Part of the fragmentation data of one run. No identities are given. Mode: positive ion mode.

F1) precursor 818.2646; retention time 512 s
177.053 51
291.095 42
305.094 302
306.097 141
309.130 48
323.114 999
324.116 198

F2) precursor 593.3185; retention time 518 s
197.132 65
215.142 999
216.145 142
233.148 135
243.140 159
261.149 439
261.210 65
262.153 163
279.155 309
280.163 63

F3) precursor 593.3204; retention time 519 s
215.142 999
216.143 86
233.157 102
243.139 116
244.140 34
259.146 36
261.147 401
262.150 94
279.159 302
280.159 43

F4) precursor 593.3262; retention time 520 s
197.134 134
215.145 999
216.145 215
233.165 98
243.135 170
243.187 66
261.145 457
262.152 93
279.165 190
280.164 83

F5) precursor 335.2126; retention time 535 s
105.068 204
119.087 212
131.082 264
143.085 184
145.104 293
185.133 999
229.156 246
271.205 333
299.200 452
317.205 415

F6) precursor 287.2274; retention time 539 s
91.053 105
105.071 481
119.086 999
127.112 103
145.101 181
147.081 145
157.102 228
159.080 138
159.118 500
171.112 132

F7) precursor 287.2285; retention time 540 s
69.067 179
105.070 373
119.086 999
120.088 196
131.086 194
145.106 294
157.104 326
159.118 454
171.119 189
185.133 187

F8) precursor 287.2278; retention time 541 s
105.070 308
119.085 999
120.086 129
121.067 105
143.083 197
145.101 181
157.103 183
159.117 373
173.141 139
185.133 105

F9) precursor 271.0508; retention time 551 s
119.050 64
145.033 69
149.024 64
153.017 422
226.063 69
243.070 83
254.057 973
255.064 435
256.066 79
269.083 999

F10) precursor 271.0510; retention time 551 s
119.051 190
145.025 88
149.021 113
153.018 740
199.079 207
226.060 197
227.070 93
254.057 999
255.058 357
269.081 977

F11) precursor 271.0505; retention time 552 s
119.049 141
121.028 142
145.030 81
149.025 76
153.018 999
199.076 411
227.070 96
254.058 513
255.062 200
269.081 669

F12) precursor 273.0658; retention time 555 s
105.040 36
105.071 34
120.092 35
149.023 213
153.019 275
154.022 40
199.076 475
200.080 51
255.061 62
271.060 999

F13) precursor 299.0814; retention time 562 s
95.086 112
133.100 106
157.101 104
161.126 130
199.157 85
256.069 149
284.066 999
285.067 179
286.047 856
287.050 88

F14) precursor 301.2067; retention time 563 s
81.069 105
91.054 82
105.071 155
145.099 73
147.122 70
187.148 126
284.068 70
286.047 999
287.051 137
299.089 126

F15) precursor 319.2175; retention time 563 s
71.048 247
105.069 784
131.085 476
133.100 327
143.086 478
145.101 470
157.103 270
171.117 321
187.149 999
199.148 247

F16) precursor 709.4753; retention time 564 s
255.210 126
273.222 558
274.223 113
301.216 999
302.219 235
319.226 860
320.230 184
337.238 38

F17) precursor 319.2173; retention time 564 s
71.048 328
91.054 257
105.071 791
127.111 267
131.086 450
133.102 378
143.084 317
145.101 591
187.148 999
199.147 252

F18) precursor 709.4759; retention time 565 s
127.111 31
255.210 123
273.221 562
274.224 106
301.216 999
302.219 211
319.226 814
320.229 171
337.236 33

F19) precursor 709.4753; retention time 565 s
255.210 130
273.221 580
274.224 115
301.216 999
302.219 222
319.226 844
320.230 176

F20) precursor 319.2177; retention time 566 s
71.049 273
91.055 228
105.070 760
127.112 318
131.085 474
133.101 328
143.086 328
145.101 624
187.148 999
199.147 243

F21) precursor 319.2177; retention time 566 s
71.049 259
105.070 830
127.112 270
131.085 489
133.100 368
143.085 447
145.100 628
157.101 244
171.117 258
187.148 999

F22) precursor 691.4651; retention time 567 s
131.086 31
255.210 235
256.210 47
273.221 672
274.224 159
301.215 999
302.217 175
319.226 674
320.233 164

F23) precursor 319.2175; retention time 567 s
71.049 242
91.054 228
105.070 827
127.111 258
131.085 563
133.102 297
143.086 334
145.102 572
171.117 275
187.148 999

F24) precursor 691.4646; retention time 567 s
127.113 64
131.085 61
255.212 200
256.211 47
273.221 516
274.221 116
301.216 999
302.219 200
319.228 593
320.228 163

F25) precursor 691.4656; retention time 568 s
131.082 54
145.105 47
255.211 182
256.211 54
273.223 666
274.230 109
301.217 999
302.220 170
319.226 634
320.232 188

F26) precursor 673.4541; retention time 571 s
127.111 76
131.085 58
255.212 96
273.221 482
274.270 56
301.215 999
302.222 217
319.232 308
320.229 155
337.237 66

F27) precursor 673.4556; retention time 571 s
127.109 62
177.048 63
255.211 176
256.210 73
273.220 543
274.218 64
301.216 999
302.219 200
319.224 607
320.225 91

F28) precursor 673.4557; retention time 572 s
145.106 66
180.070 55
187.149 47
255.210 253
273.218 611
274.225 71
301.218 999
302.215 242
319.230 350
320.225 153

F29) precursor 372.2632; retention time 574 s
71.049 268
127.113 310
131.084 424
143.086 312
145.101 571
187.144 614
255.211 795
273.222 693
274.220 300
301.214 999

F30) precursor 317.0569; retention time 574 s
105.069 568
107.086 243
131.085 570
133.100 344
143.085 315
145.101 619
159.116 250
171.116 271
187.148 999
302.045 312

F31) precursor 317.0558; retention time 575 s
71.048 317
105.070 602
127.111 309
131.086 470
133.102 324
143.085 377
145.101 555
187.148 943
285.039 255
302.042 999

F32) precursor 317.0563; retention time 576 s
105.070 229
131.086 176
133.102 152
145.102 217
153.019 181
187.148 432
274.043 174
285.040 233
302.042 999
303.043 158

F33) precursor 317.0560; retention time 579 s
105.070 77
145.100 73
153.018 174
187.148 92
257.047 96
274.043 224
285.038 271
286.047 60
302.043 999
303.045 158

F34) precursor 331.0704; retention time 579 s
93.068 56
105.065 61
145.101 55
151.039 65
287.053 98
301.032 63
315.193 99
316.056 999
317.062 130
318.058 57

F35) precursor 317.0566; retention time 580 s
105.070 116
145.101 98
153.019 218
187.147 127
257.043 130
274.046 212
285.037 252
286.041 77
302.042 999
303.047 168

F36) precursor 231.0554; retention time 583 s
67.018 999
68.021 94
79.051 50
105.034 399
115.052 91
129.032 461
147.045 216
171.040 276
213.056 383
214.056 101

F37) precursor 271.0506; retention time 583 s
95.011 269
103.052 552
105.033 935
105.068 609
123.006 999
133.104 401
139.008 247
145.101 311
153.017 412
187.149 279

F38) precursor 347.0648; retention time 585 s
67.058 61
190.113 66
211.113 63
277.125 62
303.039 54
317.016 90
329.183 57
332.052 999
333.056 156
334.061 62

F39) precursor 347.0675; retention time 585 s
81.070 38
95.087 40
161.100 47
218.219 42
315.046 49
317.027 50
332.051 999
333.055 141
334.053 48
334.198 39

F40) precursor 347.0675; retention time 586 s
161.132 30
317.031 31
331.043 44
332.052 999
333.055 163

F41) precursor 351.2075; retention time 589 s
81.069 96
145.064 999
146.073 79
151.038 113
205.081 93
229.119 101
315.191 382
316.191 131
333.202 464
333.261 135

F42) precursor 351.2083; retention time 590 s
95.083 98
125.095 102
127.113 89
145.064 999
146.068 110
155.097 95
229.119 106
315.194 579
316.201 95
333.207 261

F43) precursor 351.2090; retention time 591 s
81.069 118
105.067 111
117.070 87
131.084 86
145.065 999
146.071 122
229.118 103
315.197 380
316.192 124
333.205 199

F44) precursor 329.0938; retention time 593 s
268.071 999
269.076 239
285.074 239
285.129 101
296.068 511
297.074 171
313.065 369
314.077 669
315.071 104
316.052 233

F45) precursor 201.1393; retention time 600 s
67.055 133
69.070 228
81.070 999
95.085 811
105.070 214
109.104 139
121.101 99
133.102 102
137.131 259
147.117 98

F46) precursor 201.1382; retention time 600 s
67.053 97
69.071 186
79.053 118
81.069 999
85.066 112
95.085 794
105.069 119
107.086 82
109.100 103
137.132 279

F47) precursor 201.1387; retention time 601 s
67.054 146
69.070 184
79.054 92
81.069 999
82.073 121
95.086 575
105.069 202
107.086 97
109.100 167
137.131 382

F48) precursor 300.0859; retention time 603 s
172.086 72
238.062 148
241.045 78
265.051 79
266.057 999
267.061 212
269.047 376
270.051 114
284.067 216
285.069 60

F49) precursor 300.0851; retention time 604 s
238.061 140
241.051 73
265.052 44
266.057 999
267.062 228
268.065 41
269.043 523
270.047 111
284.069 227
285.070 53

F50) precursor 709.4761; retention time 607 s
245.153 99
255.208 208
273.219 452
274.221 101
301.216 502
302.218 117
319.228 999
320.231 263
337.237 537
338.239 122

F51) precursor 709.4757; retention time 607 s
245.153 107
255.207 204
273.222 359
291.231 109
301.216 517
302.219 110
319.227 999
320.231 258
337.239 634
338.236 109

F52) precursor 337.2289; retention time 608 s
81.069 312
105.071 999
131.087 669
143.088 719
145.102 934
149.057 320
157.103 431
171.119 305
187.148 375
199.146 839

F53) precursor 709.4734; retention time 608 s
255.209 184
273.220 418
274.226 88
291.229 117
301.216 557
302.222 92
319.226 999
320.232 200
337.237 564
338.241 95

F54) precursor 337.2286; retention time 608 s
69.070 419
105.070 818
109.102 419
131.086 822
143.088 512
145.101 999
171.115 668
187.147 438
199.148 943
245.153 373

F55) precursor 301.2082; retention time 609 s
95.086 78
105.070 115
266.057 999
267.063 558
269.046 435
270.045 228
284.067 247
285.072 117
286.045 128
299.092 378

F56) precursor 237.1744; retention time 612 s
97.066 157
109.102 115
111.079 567
123.114 97
147.116 172
189.126 317
204.154 799
205.154 140
219.171 999
220.180 196

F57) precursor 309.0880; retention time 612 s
85.028 68
117.037 97
119.085 62
123.040 60
127.137 46
135.044 64
145.026 116
163.038 999
164.040 200
255.135 48

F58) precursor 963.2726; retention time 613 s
163.041 44
291.085 267
292.095 33
309.097 999
310.100 184

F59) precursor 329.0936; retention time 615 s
268.077 58
271.053 49
296.068 999
297.070 147
298.070 51
299.056 522
300.054 87
314.079 208
315.073 42
316.063 64

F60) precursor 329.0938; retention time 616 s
268.074 71
271.059 53
296.066 999
297.068 279
298.060 49
299.057 656
300.058 118
314.080 268
315.083 69
316.093 59

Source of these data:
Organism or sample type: Eremophila cuneifolia
MS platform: micrOTOF-Q II
Setting: eremean
Material: leaf extract
Phylogenetic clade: h11
Project: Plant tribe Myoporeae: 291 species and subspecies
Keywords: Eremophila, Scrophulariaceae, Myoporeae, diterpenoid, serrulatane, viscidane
